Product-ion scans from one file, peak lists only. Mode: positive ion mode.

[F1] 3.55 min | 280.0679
79.0216, 85
85.0285, 21
240.5623, 16
241.0614, 100
241.5628, 27

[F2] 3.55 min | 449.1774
92.0290, 5
449.1772, 100

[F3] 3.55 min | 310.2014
201.0546, 6
222.1126, 9
282.1705, 18
283.1738, 3
287.1257, 34
288.1282, 4
310.2017, 100

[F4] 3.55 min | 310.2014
92.0284, 17
310.2018, 100

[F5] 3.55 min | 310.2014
92.0269, 8
310.2018, 100

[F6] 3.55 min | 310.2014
137.0604, 17
310.2019, 100

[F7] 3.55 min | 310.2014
92.0273, 43
310.2009, 100

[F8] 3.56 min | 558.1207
233.0742, 5
246.1026, 8
247.1324, 100
248.1357, 16
272.0817, 69
273.0819, 5
280.0679, 17
285.1095, 6
397.2192, 9
427.1992, 8
446.1692, 5
449.1773, 77
450.1805, 19
505.2090, 17
506.2125, 5
511.1483, 5
549.1740, 5
558.1207, 14

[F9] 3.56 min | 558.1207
320.0704, 34
336.0647, 67
480.1057, 100

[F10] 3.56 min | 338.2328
74.0971, 100

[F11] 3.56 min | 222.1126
201.0546, 64
222.1126, 100

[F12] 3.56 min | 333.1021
176.0086, 69
177.0062, 11
191.9774, 17
204.0001, 26
219.0099, 20
219.9724, 28
221.0055, 9
223.9434, 18
236.9751, 14
240.9873, 100
242.9829, 10
247.0047, 13
256.9596, 46
264.9698, 10
273.9624, 30
282.0140, 13
301.9574, 86
319.0013, 46
